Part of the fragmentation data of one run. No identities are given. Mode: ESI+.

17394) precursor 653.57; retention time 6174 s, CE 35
productMz <- c(190.93, 200.99, 215.03, 219.08, 232.98, 313.29, 333.29, 341.27, 355.21, 369.23, 383.23, 384.35, 389.29, 401.03, 402.28, 407.00, 635.68, 636.47)
relInt <- c(10.13, 30.79, 21.61, 18.04, 11.58, 9.42, 12.38, 13.92, 26.88, 17.46, 100.00, 33.03, 14.05, 32.62, 9.65, 9.07, 14.40, 28.69)

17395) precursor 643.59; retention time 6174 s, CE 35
productMz <- c(237.00, 251.23, 267.00, 335.37, 336.40, 337.40, 357.29, 371.17, 498.95, 528.31, 569.40, 577.47, 591.06, 595.30, 600.91, 612.51, 626.43, 627.44)
relInt <- c(10.99, 10.21, 13.09, 100.00, 66.41, 23.61, 11.67, 16.82, 13.78, 9.97, 11.57, 16.98, 11.35, 16.50, 11.85, 25.54, 53.81, 54.74)

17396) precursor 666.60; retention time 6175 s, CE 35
productMz <- c(219.39, 267.11, 310.37, 311.35, 355.12, 407.27, 467.74, 536.13, 601.30, 619.40, 622.55, 623.40, 626.55, 632.62, 637.37, 649.88, 650.77, 651.73)
relInt <- c(12.82, 14.89, 12.92, 22.68, 24.68, 18.96, 11.90, 15.77, 20.14, 28.25, 16.54, 25.17, 19.84, 14.06, 43.43, 100.00, 62.50, 12.00)

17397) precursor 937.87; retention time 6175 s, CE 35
productMz <- c(341.11, 415.26, 416.61, 417.32, 431.00, 433.27, 435.07, 449.38, 455.07, 669.45, 683.57, 695.05, 792.61, 849.63, 891.74, 903.18, 919.80, 937.81)
relInt <- c(6.23, 5.51, 21.02, 100.00, 35.82, 8.61, 10.79, 8.39, 6.12, 7.82, 14.83, 6.21, 5.78, 4.87, 5.79, 11.35, 14.10, 11.59)

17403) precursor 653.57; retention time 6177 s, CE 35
productMz <- c(190.87, 200.94, 214.89, 319.24, 327.11, 333.18, 341.32, 355.13, 369.31, 383.30, 384.28, 389.17, 400.76, 401.39, 402.20, 406.89, 635.70, 636.49)
relInt <- c(13.34, 29.52, 27.25, 13.62, 10.93, 17.48, 22.08, 45.80, 18.32, 100.00, 49.98, 29.52, 20.52, 36.06, 13.12, 21.79, 18.37, 33.47)

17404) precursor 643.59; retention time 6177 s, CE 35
productMz <- c(327.10, 335.35, 336.44, 337.23, 535.03, 556.47, 569.22, 572.46, 577.39, 585.54, 586.43, 595.27, 599.45, 600.64, 610.44, 613.22, 626.29, 627.18)
relInt <- c(11.46, 77.15, 100.00, 15.81, 8.27, 6.34, 6.50, 7.49, 7.27, 23.72, 6.37, 14.42, 7.06, 13.90, 7.41, 8.21, 30.52, 21.31)

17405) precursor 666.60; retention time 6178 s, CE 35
productMz <- c(310.33, 355.13, 389.38, 436.03, 568.33, 569.48, 587.62, 601.47, 605.55, 615.28, 619.25, 622.56, 623.96, 626.46, 637.23, 640.94, 650.28, 651.04)
relInt <- c(20.14, 29.76, 9.01, 11.83, 9.17, 9.82, 10.80, 17.05, 12.25, 8.11, 15.93, 13.28, 13.67, 9.77, 65.53, 11.47, 100.00, 15.34)

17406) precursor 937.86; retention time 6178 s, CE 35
productMz <- c(391.09, 417.09, 431.21, 433.12, 447.27, 449.17, 451.29, 455.44, 625.57, 643.62, 665.20, 717.99, 821.28, 863.97, 877.85, 893.95, 919.76, 937.66)
relInt <- c(8.69, 100.00, 32.13, 20.08, 8.61, 13.20, 7.81, 10.36, 37.18, 10.77, 8.73, 9.59, 9.03, 19.43, 13.82, 11.98, 8.66, 21.06)

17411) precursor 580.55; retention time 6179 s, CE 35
productMz <- c(326.30, 562.57, 563.57)
relInt <- c(3.53, 100.00, 34.84)

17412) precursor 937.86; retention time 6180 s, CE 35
productMz <- c(310.71, 390.93, 417.15, 431.00, 433.18, 435.24, 447.05, 449.27, 547.41, 625.49, 642.85, 669.47, 685.78, 693.48, 721.69, 879.56, 919.40, 920.49)
relInt <- c(13.32, 13.76, 100.00, 37.92, 23.93, 23.95, 14.17, 12.38, 12.15, 86.33, 26.61, 16.26, 28.69, 14.69, 13.99, 12.95, 12.74, 16.49)

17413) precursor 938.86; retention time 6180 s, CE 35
productMz <- c(267.12, 324.97, 340.94, 354.58, 417.25, 418.14, 429.07, 431.12, 432.30, 435.21, 449.12, 458.12, 625.37, 626.53, 643.09, 669.33, 686.42, 920.20)
relInt <- c(15.94, 22.45, 34.42, 20.42, 100.00, 36.21, 33.86, 60.60, 17.18, 18.82, 16.30, 17.03, 26.29, 38.23, 27.34, 17.02, 15.39, 39.53)

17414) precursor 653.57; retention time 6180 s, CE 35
productMz <- c(201.05, 215.13, 257.20, 355.45, 356.26, 370.20, 383.28, 384.27, 385.42, 389.32, 390.41, 401.21, 402.16, 622.74, 623.43, 636.65, 637.50, 638.37)
relInt <- c(14.28, 18.85, 13.75, 33.18, 25.29, 22.56, 52.54, 66.75, 35.01, 18.41, 14.50, 22.51, 23.07, 28.42, 100.00, 19.59, 74.46, 13.55)

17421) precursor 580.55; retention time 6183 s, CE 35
productMz <- c(562.59, 563.57)
relInt <- c(100.00, 30.05)

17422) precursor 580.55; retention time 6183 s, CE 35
productMz <- c(562.57, 563.59, 564.56)
relInt <- c(100.00, 56.45, 12.47)

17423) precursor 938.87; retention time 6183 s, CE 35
productMz <- c(340.99, 355.10, 371.08, 417.06, 418.25, 429.07, 430.82, 432.00, 433.05, 444.79, 449.17, 625.57, 626.50, 642.61, 643.62, 644.40, 685.43, 864.94)
relInt <- c(29.25, 24.72, 16.91, 49.27, 17.54, 33.11, 35.50, 14.98, 24.41, 15.50, 14.11, 74.02, 100.00, 29.08, 43.75, 14.20, 13.59, 28.81)

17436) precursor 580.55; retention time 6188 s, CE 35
productMz <- c(562.59, 563.61)
relInt <- c(100.00, 33.62)

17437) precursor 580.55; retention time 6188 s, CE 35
productMz <- c(562.56, 563.55, 564.55)
relInt <- c(100.00, 53.22, 12.41)

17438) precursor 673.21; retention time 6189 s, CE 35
productMz <- c(223.15, 239.06, 269.15, 309.23, 459.30, 481.36, 485.39, 507.30, 598.06, 604.79, 609.24, 612.09, 615.44, 623.21, 627.07, 641.39, 654.52, 655.48)
relInt <- c(12.72, 9.90, 7.72, 8.11, 49.76, 7.73, 12.18, 8.65, 7.92, 9.20, 13.92, 7.79, 9.53, 15.28, 9.61, 17.69, 45.61, 100.00)

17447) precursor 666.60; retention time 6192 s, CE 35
productMz <- c(311.17, 343.58, 389.28, 430.82, 461.31, 518.17, 580.97, 593.34, 600.67, 607.36, 608.84, 613.28, 618.33, 621.46, 635.41, 636.49, 648.85, 649.60)
relInt <- c(19.98, 15.65, 19.62, 14.97, 17.24, 20.31, 21.41, 50.59, 18.63, 23.33, 24.12, 16.42, 34.45, 20.19, 49.34, 25.20, 64.79, 100.00)

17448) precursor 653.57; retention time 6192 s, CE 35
productMz <- c(186.91, 190.90, 201.00, 215.04, 219.06, 327.18, 341.28, 355.33, 369.37, 383.33, 389.34, 401.23, 406.74, 537.45, 555.04, 603.37, 634.65, 635.50)
relInt <- c(22.46, 11.96, 17.70, 18.63, 13.60, 11.66, 15.78, 36.23, 18.75, 100.00, 22.49, 36.40, 17.71, 44.68, 38.35, 18.04, 30.18, 51.27)

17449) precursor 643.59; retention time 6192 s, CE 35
productMz <- c(301.14, 308.37, 335.40, 336.34, 361.18, 372.15, 393.44, 415.17, 555.68, 566.99, 569.61, 585.31, 585.95, 594.43, 597.53, 598.37, 625.56, 626.46)
relInt <- c(3.06, 4.06, 100.00, 28.88, 3.08, 3.27, 3.52, 4.52, 4.54, 3.76, 3.34, 7.60, 3.52, 11.85, 4.10, 3.16, 29.25, 4.22)

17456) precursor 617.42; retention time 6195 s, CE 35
productMz <- c(221.18, 222.14, 299.22, 307.24, 309.43, 313.13, 335.37, 390.21, 391.27, 409.32, 431.34, 446.32, 524.72, 525.56, 557.65, 559.48, 581.41, 599.35)
relInt <- c(14.95, 5.04, 5.04, 5.41, 11.03, 4.45, 22.74, 4.83, 10.72, 5.47, 9.42, 8.13, 4.56, 7.92, 6.98, 20.12, 21.20, 100.00)

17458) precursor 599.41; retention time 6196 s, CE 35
productMz <- c(209.21, 221.07, 222.11, 223.09, 299.16, 300.24, 365.14, 366.20, 376.06, 391.25, 392.35, 419.27, 420.40, 432.28, 508.19, 542.47, 544.52, 582.34)
relInt <- c(9.34, 44.34, 22.72, 9.12, 8.94, 11.04, 10.01, 9.86, 9.00, 12.40, 26.93, 19.79, 25.02, 14.21, 21.22, 12.70, 23.47, 100.00)

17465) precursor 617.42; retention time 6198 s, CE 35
productMz <- c(220.96, 287.23, 299.25, 309.33, 325.22, 335.38, 391.37, 413.41, 431.27, 446.39, 525.44, 537.47, 543.34, 557.45, 559.55, 581.27, 598.74, 599.46)
relInt <- c(21.17, 10.90, 11.30, 14.17, 6.76, 11.58, 15.62, 7.28, 18.14, 8.45, 13.11, 5.79, 7.21, 5.33, 19.70, 12.87, 21.77, 100.00)

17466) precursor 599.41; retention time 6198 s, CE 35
productMz <- c(221.03, 222.10, 223.17, 248.16, 299.24, 376.24, 377.32, 388.35, 391.01, 392.36, 419.28, 420.29, 431.41, 432.37, 544.45, 564.57, 581.53, 582.43)
relInt <- c(67.82, 37.13, 17.15, 12.74, 14.01, 13.45, 13.65, 13.64, 29.32, 36.33, 23.22, 44.78, 12.71, 19.49, 22.56, 13.40, 39.01, 100.00)

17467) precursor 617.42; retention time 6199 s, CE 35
productMz <- c(220.66, 221.84, 309.31, 311.38, 313.09, 327.30, 336.35, 374.50, 392.26, 431.11, 432.29, 526.45, 527.46, 559.53, 560.51, 591.45, 599.46, 600.52)
relInt <- c(4.54, 5.80, 7.71, 4.68, 4.05, 8.94, 6.99, 4.18, 6.44, 6.68, 14.48, 8.19, 4.23, 5.01, 19.13, 4.07, 16.85, 100.00)

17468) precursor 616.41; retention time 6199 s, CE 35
productMz <- c(221.03, 287.24, 299.13, 309.38, 335.47, 430.27, 445.36, 514.29, 523.37, 524.41, 557.60, 558.46, 579.45, 580.46, 583.47, 597.38, 598.42, 601.35)
relInt <- c(42.07, 18.76, 17.32, 13.40, 10.72, 15.80, 23.95, 11.78, 38.87, 48.61, 10.06, 17.86, 11.43, 14.12, 10.36, 44.95, 100.00, 15.45)

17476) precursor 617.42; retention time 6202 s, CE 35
productMz <- c(207.20, 221.02, 287.17, 299.23, 300.24, 309.36, 313.17, 335.29, 391.09, 419.35, 431.38, 446.41, 525.43, 557.42, 559.56, 581.59, 598.61, 599.41)
relInt <- c(6.16, 22.72, 8.90, 11.16, 6.10, 9.16, 7.06, 11.04, 20.81, 6.27, 27.61, 5.98, 21.29, 6.05, 21.46, 10.08, 15.10, 100.00)

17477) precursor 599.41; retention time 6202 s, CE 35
productMz <- c(180.98, 209.18, 221.06, 222.09, 299.29, 387.27, 388.23, 391.26, 392.27, 419.42, 420.35, 431.21, 432.34, 508.47, 543.38, 544.43, 581.50, 582.43)
relInt <- c(17.96, 22.95, 65.43, 33.03, 20.53, 18.13, 22.02, 30.57, 35.72, 35.08, 37.94, 23.69, 31.52, 23.03, 19.87, 47.63, 26.49, 100.00)

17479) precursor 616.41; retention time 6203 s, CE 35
productMz <- c(221.00, 236.98, 247.15, 287.28, 299.13, 309.31, 335.31, 365.37, 389.41, 417.34, 445.35, 523.33, 524.34, 557.47, 558.42, 580.44, 597.48, 598.38)
relInt <- c(31.62, 10.46, 10.18, 16.10, 19.09, 14.60, 13.11, 10.68, 11.19, 10.16, 15.86, 53.86, 59.62, 12.37, 19.41, 16.05, 61.52, 100.00)

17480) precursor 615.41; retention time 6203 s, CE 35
productMz <- c(203.16, 207.14, 221.10, 249.11, 287.06, 307.37, 363.22, 387.23, 389.29, 407.26, 429.21, 447.37, 505.29, 509.34, 523.39, 557.38, 579.45, 597.38)
relInt <- c(6.18, 7.15, 25.05, 6.35, 8.01, 9.95, 7.64, 8.52, 7.45, 11.07, 12.29, 7.25, 10.43, 14.65, 84.67, 16.24, 16.52, 100.00)

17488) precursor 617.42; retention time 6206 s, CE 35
productMz <- c(203.22, 209.22, 222.07, 302.32, 327.26, 335.72, 336.55, 392.36, 394.18, 527.30, 544.26, 557.70, 559.55, 560.57, 581.54, 582.49, 599.36, 600.52)
relInt <- c(9.70, 10.27, 6.30, 5.93, 12.29, 5.91, 11.60, 15.56, 6.16, 8.54, 6.68, 7.66, 17.53, 23.56, 13.37, 9.42, 21.90, 100.00)

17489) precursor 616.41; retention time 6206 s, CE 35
productMz <- c(221.13, 234.14, 247.21, 287.25, 299.30, 352.28, 387.33, 389.36, 407.30, 445.29, 514.46, 523.36, 524.39, 557.42, 558.48, 580.38, 597.46, 598.41)
relInt <- c(43.29, 10.73, 14.69, 24.19, 12.93, 15.10, 10.55, 11.57, 14.37, 22.17, 11.36, 49.66, 45.65, 13.94, 25.17, 12.79, 72.61, 100.00)

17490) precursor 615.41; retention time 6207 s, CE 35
productMz <- c(209.21, 221.11, 247.09, 287.21, 307.28, 387.27, 389.32, 407.32, 429.39, 447.39, 505.33, 509.34, 523.33, 541.40, 557.36, 579.41, 596.71, 597.36)
relInt <- c(6.15, 19.95, 6.94, 8.09, 6.02, 8.04, 10.78, 9.56, 6.38, 6.43, 10.06, 6.70, 72.22, 8.19, 9.92, 10.25, 7.48, 100.00)

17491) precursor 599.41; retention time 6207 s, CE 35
productMz <- c(207.89, 221.09, 223.00, 320.20, 359.35, 381.22, 392.36, 420.46, 421.43, 433.38, 441.19, 509.21, 541.48, 543.43, 545.49, 565.38, 582.87, 583.53)
relInt <- c(10.52, 28.86, 11.78, 9.34, 8.89, 9.19, 8.54, 9.72, 30.40, 10.57, 10.51, 10.57, 12.23, 20.03, 15.87, 10.03, 8.55, 100.00)

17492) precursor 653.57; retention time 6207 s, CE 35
productMz <- c(201.12, 215.15, 219.01, 243.06, 327.20, 350.99, 355.29, 369.20, 371.25, 373.10, 383.27, 389.29, 401.15, 565.45, 603.32, 621.17, 634.75, 635.54)
relInt <- c(29.74, 9.74, 9.86, 11.61, 13.40, 9.41, 21.64, 11.69, 12.82, 9.33, 100.00, 21.64, 36.52, 9.94, 15.49, 13.56, 37.08, 32.98)

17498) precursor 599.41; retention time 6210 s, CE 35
productMz <- c(221.19, 222.42, 300.31, 310.18, 313.17, 314.28, 362.34, 377.66, 390.30, 392.19, 393.28, 421.29, 443.41, 509.52, 543.58, 545.45, 565.30, 583.46)
relInt <- c(25.15, 16.97, 16.27, 10.29, 14.26, 10.99, 13.34, 18.35, 11.89, 22.75, 14.56, 16.04, 15.39, 16.05, 20.23, 22.00, 15.99, 100.00)

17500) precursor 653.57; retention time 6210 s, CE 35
productMz <- c(187.00, 200.94, 205.03, 215.08, 218.94, 299.23, 327.09, 333.17, 355.17, 369.32, 371.29, 383.33, 389.29, 401.12, 603.29, 604.37, 634.90, 635.67)
relInt <- c(7.73, 18.46, 13.95, 19.21, 10.51, 8.01, 8.70, 14.72, 23.52, 11.06, 12.99, 100.00, 10.54, 24.54, 12.60, 9.30, 33.79, 36.96)

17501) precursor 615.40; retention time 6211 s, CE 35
productMz <- c(209.10, 221.14, 247.05, 307.43, 311.35, 333.26, 387.36, 407.26, 417.28, 429.30, 447.35, 505.34, 509.44, 523.35, 541.42, 557.41, 579.46, 597.38)
relInt <- c(6.44, 19.64, 9.81, 9.16, 7.35, 7.25, 9.53, 9.74, 6.46, 8.33, 8.48, 12.10, 12.35, 95.70, 9.57, 13.53, 17.33, 100.00)

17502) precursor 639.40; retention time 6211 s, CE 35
productMz <- c(441.24, 475.32, 489.39, 533.43, 547.31, 581.35, 621.43)
relInt <- c(3.76, 5.60, 7.07, 11.90, 22.35, 100.00, 7.78)

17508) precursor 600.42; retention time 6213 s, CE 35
productMz <- c(208.16, 221.06, 222.08, 263.22, 300.31, 379.24, 442.43, 509.45, 513.16, 521.32, 543.50, 544.65, 545.47, 555.55, 565.62, 568.52, 583.45, 586.45)
relInt <- c(10.42, 12.31, 11.30, 8.27, 11.28, 13.56, 8.61, 15.21, 8.62, 8.33, 26.98, 11.32, 8.15, 8.22, 12.38, 8.80, 100.00, 8.45)

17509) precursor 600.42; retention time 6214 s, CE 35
productMz <- c(210.02, 238.19, 250.80, 265.22, 346.20, 353.25, 368.27, 399.06, 417.16, 458.94, 528.53, 543.93, 546.28, 556.51, 559.38, 566.34, 584.48, 585.33)
relInt <- c(19.58, 22.05, 10.89, 10.99, 14.29, 13.06, 21.52, 15.21, 17.27, 23.23, 12.37, 18.30, 19.42, 13.90, 14.43, 25.90, 100.00, 16.20)

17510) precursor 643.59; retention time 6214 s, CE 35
productMz <- c(308.23, 333.45, 335.34, 336.40, 337.46, 356.14, 371.37, 381.25, 446.05, 463.25, 549.74, 576.31, 585.60, 597.67, 599.49, 625.50)
relInt <- c(5.34, 3.66, 100.00, 23.49, 4.94, 3.53, 5.15, 3.33, 4.46, 4.97, 3.86, 3.95, 17.54, 5.16, 3.60, 26.05)

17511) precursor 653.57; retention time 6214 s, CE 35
productMz <- c(201.04, 214.93, 257.14, 281.06, 333.54, 355.18, 356.29, 369.27, 371.10, 383.33, 384.30, 389.28, 401.29, 402.13, 407.01, 605.51, 635.34, 636.48)
relInt <- c(20.65, 21.58, 10.29, 10.16, 9.83, 25.51, 9.83, 17.16, 16.86, 100.00, 39.75, 17.99, 23.89, 10.79, 16.65, 12.29, 10.89, 29.42)

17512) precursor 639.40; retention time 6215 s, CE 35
productMz <- c(441.32, 475.42, 489.36, 533.38, 547.43, 581.36, 621.47)
relInt <- c(3.67, 4.68, 4.12, 10.93, 18.96, 100.00, 10.97)

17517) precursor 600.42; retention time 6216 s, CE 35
productMz <- c(221.24, 224.19, 233.01, 258.92, 319.47, 324.47, 353.20, 394.16, 430.35, 469.68, 500.54, 510.39, 535.24, 546.53, 559.43, 566.51, 584.40, 585.02)
relInt <- c(12.15, 12.15, 12.30, 17.72, 17.26, 14.34, 12.83, 15.00, 16.98, 13.75, 19.30, 13.98, 14.18, 18.95, 15.23, 22.02, 100.00, 13.60)

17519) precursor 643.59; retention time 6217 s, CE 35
productMz <- c(280.98, 308.30, 333.58, 334.48, 335.44, 336.32, 337.45, 371.97, 391.18, 407.35, 583.31, 585.62, 594.14, 597.30, 598.41, 599.47, 607.63, 625.36)
relInt <- c(4.73, 7.75, 6.20, 7.70, 100.00, 47.19, 8.42, 7.24, 4.64, 4.40, 7.92, 14.09, 4.67, 9.63, 6.45, 5.66, 4.35, 15.93)

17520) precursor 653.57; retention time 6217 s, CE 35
productMz <- c(200.95, 215.15, 299.21, 333.36, 355.19, 369.08, 370.24, 383.25, 384.33, 389.14, 390.19, 401.11, 597.46, 605.15, 623.34, 635.88, 636.67, 637.47)
relInt <- c(34.55, 13.67, 11.98, 27.51, 33.37, 14.40, 12.22, 100.00, 40.89, 16.78, 11.33, 33.96, 16.00, 23.55, 18.35, 15.67, 14.72, 11.23)

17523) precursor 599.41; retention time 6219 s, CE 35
productMz <- c(209.04, 221.07, 233.06, 247.23, 273.08, 281.21, 299.24, 365.27, 377.32, 387.33, 391.25, 401.42, 419.43, 441.38, 489.38, 507.34, 563.50, 581.37)
relInt <- c(8.48, 23.82, 5.92, 5.46, 5.00, 7.68, 8.89, 5.03, 5.40, 5.98, 10.38, 5.05, 7.42, 6.31, 4.92, 100.00, 7.82, 47.58)

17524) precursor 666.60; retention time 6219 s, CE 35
productMz <- c(311.25, 382.25, 474.54, 553.56, 599.09, 600.18, 603.47, 610.59, 616.39, 617.52, 631.47, 632.52, 633.37, 634.51, 635.29, 647.87, 648.47, 649.32)
relInt <- c(17.41, 29.42, 15.22, 16.24, 19.81, 20.37, 48.00, 33.76, 24.26, 51.95, 21.30, 20.01, 24.54, 36.06, 60.74, 25.56, 100.00, 59.23)

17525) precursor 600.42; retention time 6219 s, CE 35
productMz <- c(177.33, 275.39, 286.42, 311.25, 353.29, 361.24, 363.29, 440.49, 486.49, 492.59, 510.51, 512.67, 519.02, 522.30, 553.43, 556.40, 566.00, 584.60)
relInt <- c(13.84, 11.83, 13.71, 15.70, 13.32, 13.93, 19.27, 17.42, 15.21, 11.08, 20.08, 13.56, 17.77, 12.12, 11.68, 18.87, 23.22, 100.00)

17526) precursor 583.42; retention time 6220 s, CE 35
productMz <- c(195.05, 207.06, 209.08, 221.09, 247.16, 283.21, 349.25, 357.40, 375.28, 403.36, 425.40, 491.49, 503.46, 509.31, 537.54, 547.40, 564.74, 565.44)
relInt <- c(6.31, 9.34, 7.03, 22.55, 6.86, 6.32, 7.24, 9.76, 19.57, 6.70, 7.06, 44.48, 6.92, 9.53, 6.45, 19.67, 27.76, 100.00)

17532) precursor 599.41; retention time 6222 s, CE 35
productMz <- c(207.07, 221.14, 233.19, 247.22, 281.18, 299.16, 364.31, 365.30, 373.29, 377.34, 391.37, 419.30, 431.26, 441.30, 489.40, 507.41, 563.50, 581.45)
relInt <- c(5.03, 27.59, 5.28, 5.11, 6.82, 10.74, 5.44, 4.85, 5.10, 6.87, 9.05, 5.65, 5.62, 6.02, 4.86, 100.00, 8.60, 46.92)

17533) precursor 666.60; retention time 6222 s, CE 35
productMz <- c(223.06, 311.29, 328.18, 492.99, 585.28, 599.34, 603.32, 606.03, 609.42, 610.50, 616.35, 617.35, 632.49, 633.42, 634.52, 635.54, 648.51, 649.46)
relInt <- c(26.68, 28.22, 25.17, 32.32, 20.74, 79.69, 17.37, 23.75, 24.73, 47.88, 52.15, 62.01, 30.93, 42.87, 46.41, 46.63, 100.00, 33.72)

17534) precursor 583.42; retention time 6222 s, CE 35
productMz <- c(209.13, 217.04, 221.10, 247.17, 275.11, 299.28, 301.30, 349.20, 357.36, 375.36, 403.39, 423.35, 491.37, 503.44, 509.41, 547.41, 564.90, 565.51)
relInt <- c(9.32, 8.38, 33.94, 8.01, 10.72, 9.16, 10.31, 8.45, 7.92, 21.86, 11.55, 8.04, 46.90, 9.17, 9.71, 25.51, 48.63, 100.00)

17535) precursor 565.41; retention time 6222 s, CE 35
productMz <- c(209.05, 221.02, 265.16, 281.24, 282.29, 299.35, 309.33, 310.40, 327.33, 357.26, 379.37, 385.37, 473.35, 485.44, 491.30, 509.14, 546.62, 547.37)
relInt <- c(14.39, 34.94, 13.46, 52.54, 25.37, 29.35, 74.76, 23.13, 27.27, 31.69, 18.13, 23.55, 100.00, 17.50, 14.73, 15.17, 31.71, 92.87)

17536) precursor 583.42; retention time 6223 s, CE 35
productMz <- c(181.11, 196.91, 209.17, 221.02, 247.15, 349.30, 365.39, 371.26, 375.31, 403.31, 491.32, 492.47, 503.42, 547.39, 548.30, 565.41, 566.41, 567.13)
relInt <- c(7.79, 8.34, 8.66, 26.86, 9.12, 7.34, 7.43, 33.42, 18.99, 8.15, 33.52, 21.70, 8.48, 12.54, 8.28, 100.00, 36.87, 11.30)

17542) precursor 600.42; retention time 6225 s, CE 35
productMz <- c(209.11, 221.14, 233.12, 237.27, 287.25, 299.21, 352.26, 365.26, 377.34, 391.26, 419.31, 441.32, 507.33, 508.43, 520.33, 563.39, 581.41, 582.38)
relInt <- c(10.43, 42.41, 9.89, 9.51, 9.45, 13.11, 35.67, 9.50, 13.27, 13.61, 11.22, 11.84, 100.00, 50.10, 32.59, 13.98, 74.51, 60.45)

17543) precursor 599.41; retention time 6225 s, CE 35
productMz <- c(209.11, 221.07, 223.21, 233.17, 247.22, 299.23, 365.34, 377.35, 387.33, 391.34, 419.36, 431.28, 441.22, 493.41, 507.36, 543.41, 563.40, 581.48)
relInt <- c(6.46, 32.23, 5.30, 5.70, 5.08, 7.49, 5.94, 8.52, 5.20, 10.17, 7.17, 5.87, 6.99, 4.65, 100.00, 4.59, 8.75, 54.30)

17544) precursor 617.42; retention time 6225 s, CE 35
productMz <- c(209.13, 221.15, 249.09, 286.24, 287.16, 308.29, 309.44, 335.39, 343.36, 365.25, 377.19, 391.37, 409.28, 525.38, 559.50, 581.48, 598.39, 599.46)
relInt <- c(6.07, 12.52, 6.02, 23.03, 8.29, 5.72, 15.23, 17.25, 6.12, 7.87, 5.78, 12.59, 8.26, 10.28, 17.76, 19.97, 7.89, 100.00)

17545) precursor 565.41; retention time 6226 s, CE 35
productMz <- c(207.03, 208.79, 221.13, 265.20, 281.29, 282.31, 299.36, 301.26, 309.38, 310.35, 327.36, 357.25, 385.42, 407.36, 473.35, 509.26, 546.45, 547.43)
relInt <- c(13.92, 23.07, 30.00, 11.35, 100.00, 32.54, 27.93, 13.55, 99.95, 35.35, 33.67, 20.65, 16.96, 13.49, 52.69, 15.31, 21.84, 87.30)

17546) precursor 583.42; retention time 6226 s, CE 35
productMz <- c(221.13, 271.19, 301.14, 314.93, 366.38, 371.20, 375.34, 376.27, 491.36, 492.39, 517.08, 527.33, 535.37, 547.34, 548.41, 565.44, 566.48, 567.29)
relInt <- c(25.51, 8.25, 8.25, 8.38, 8.22, 49.49, 12.37, 9.15, 19.93, 28.74, 11.03, 14.00, 11.88, 17.03, 13.37, 100.00, 68.60, 14.20)

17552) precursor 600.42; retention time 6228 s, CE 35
productMz <- c(207.13, 209.12, 221.08, 237.17, 299.24, 352.32, 365.32, 377.29, 387.29, 391.30, 419.22, 441.27, 507.38, 508.50, 520.37, 563.42, 581.40, 582.39)
relInt <- c(8.79, 9.31, 44.58, 16.66, 13.75, 23.97, 9.08, 10.62, 8.69, 18.88, 11.16, 9.75, 100.00, 42.24, 23.14, 14.64, 69.82, 52.15)

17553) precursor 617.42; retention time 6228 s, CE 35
productMz <- c(207.05, 221.02, 286.17, 299.17, 307.16, 309.30, 313.28, 335.40, 375.47, 391.22, 417.31, 431.21, 525.37, 543.35, 559.59, 581.42, 598.74, 599.52)
relInt <- c(7.95, 10.10, 18.64, 9.18, 9.07, 15.16, 8.34, 26.17, 6.80, 15.45, 7.98, 7.37, 13.55, 7.74, 11.82, 17.36, 18.18, 100.00)

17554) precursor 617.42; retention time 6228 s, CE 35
productMz <- c(221.27, 237.20, 286.11, 302.45, 308.67, 309.36, 310.49, 327.15, 335.58, 367.14, 391.18, 432.41, 525.23, 526.52, 569.10, 582.32, 599.25, 600.49)
relInt <- c(15.39, 5.71, 4.59, 7.04, 4.68, 10.31, 5.01, 6.61, 5.09, 6.52, 4.63, 5.65, 5.71, 5.00, 5.13, 6.20, 9.50, 100.00)

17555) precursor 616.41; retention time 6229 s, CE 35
productMz <- c(202.95, 209.26, 221.04, 222.13, 286.12, 287.24, 308.34, 309.41, 313.14, 335.54, 352.31, 523.49, 524.51, 549.26, 558.53, 580.35, 597.70, 598.41)
relInt <- c(11.13, 12.61, 34.33, 15.12, 14.69, 18.33, 18.90, 25.02, 14.28, 30.37, 16.25, 46.68, 50.54, 12.71, 12.98, 17.72, 33.64, 100.00)

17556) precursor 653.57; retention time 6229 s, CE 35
productMz <- c(201.06, 215.08, 218.97, 233.03, 281.12, 333.25, 355.12, 369.35, 383.27, 384.35, 389.18, 401.30, 402.30, 587.11, 597.46, 604.76, 636.48, 637.46)
relInt <- c(19.01, 16.24, 10.46, 11.04, 15.62, 13.57, 39.16, 15.75, 100.00, 31.96, 15.08, 24.61, 13.73, 15.11, 10.92, 9.94, 28.00, 11.76)

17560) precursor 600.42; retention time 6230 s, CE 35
productMz <- c(203.13, 221.10, 237.19, 286.14, 299.29, 325.12, 352.27, 365.33, 377.34, 391.29, 392.25, 463.43, 507.38, 508.34, 520.34, 564.49, 581.45, 582.37)
relInt <- c(12.92, 68.36, 37.70, 13.01, 24.46, 20.73, 68.16, 15.42, 13.18, 24.35, 14.94, 13.53, 100.00, 74.71, 95.46, 13.72, 65.92, 99.90)

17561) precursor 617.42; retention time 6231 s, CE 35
productMz <- c(207.06, 208.17, 221.16, 286.19, 287.21, 309.46, 310.47, 312.97, 335.38, 391.38, 427.28, 525.33, 543.20, 559.59, 563.49, 580.63, 581.44, 599.43)
relInt <- c(6.23, 7.05, 14.73, 13.95, 8.81, 23.34, 9.28, 6.95, 18.63, 10.10, 5.99, 13.99, 6.47, 12.35, 6.25, 5.26, 22.29, 100.00)

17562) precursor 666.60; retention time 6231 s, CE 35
productMz <- c(263.25, 335.25, 406.87, 419.59, 461.39, 493.04, 521.39, 575.08, 579.71, 580.35, 593.40, 600.58, 609.47, 618.34, 635.29, 636.32, 649.24, 650.30)
relInt <- c(9.74, 10.87, 14.42, 9.79, 13.76, 9.59, 9.17, 12.10, 9.51, 9.36, 19.57, 10.64, 15.09, 32.69, 15.08, 22.89, 100.00, 24.52)

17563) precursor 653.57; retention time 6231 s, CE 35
productMz <- c(190.99, 201.06, 215.05, 218.92, 319.10, 333.31, 341.03, 355.29, 368.99, 371.27, 383.24, 389.25, 401.16, 407.04, 603.41, 621.34, 635.00, 635.68)
relInt <- c(8.82, 20.85, 18.66, 18.44, 10.60, 13.31, 9.36, 22.74, 15.14, 18.40, 100.00, 25.42, 24.91, 13.72, 13.48, 10.60, 45.39, 28.22)

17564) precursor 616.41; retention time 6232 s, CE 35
productMz <- c(221.09, 285.15, 286.26, 299.28, 308.27, 309.41, 313.39, 335.37, 443.36, 445.47, 522.66, 523.52, 524.48, 558.23, 560.46, 597.41, 598.42, 599.41)
relInt <- c(29.30, 10.31, 10.78, 10.31, 20.59, 35.25, 10.97, 26.90, 12.13, 13.67, 10.38, 26.95, 30.93, 18.55, 10.30, 32.20, 100.00, 11.24)

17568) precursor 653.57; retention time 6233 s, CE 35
productMz <- c(201.02, 214.99, 333.22, 341.29, 350.93, 355.14, 369.24, 371.40, 373.21, 383.33, 389.18, 401.11, 407.08, 603.46, 621.27, 622.47, 634.93, 635.57)
relInt <- c(34.42, 12.61, 15.78, 12.29, 15.77, 25.88, 19.51, 13.15, 13.84, 100.00, 25.29, 41.94, 12.56, 15.92, 18.92, 14.06, 26.88, 46.36)

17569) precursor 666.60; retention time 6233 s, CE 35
productMz <- c(347.36, 443.20, 449.27, 453.39, 521.38, 535.47, 563.14, 579.27, 593.24, 607.15, 609.54, 617.59, 619.41, 622.58, 633.52, 635.43, 636.22, 649.31)
relInt <- c(11.16, 10.24, 9.27, 12.79, 20.69, 11.88, 18.42, 12.29, 21.14, 11.66, 15.78, 36.89, 10.21, 12.27, 11.00, 25.98, 20.14, 100.00)

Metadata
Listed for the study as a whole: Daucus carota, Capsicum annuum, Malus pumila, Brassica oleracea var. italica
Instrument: LTQ-FT (Thermo Fisher Scientific)
Sample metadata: isolate: KDRI2022_SE62_KP008; organism: Capsicum annuum; tissue: fruit
Study: LC-MS analysis of 15 vegetables and fruits
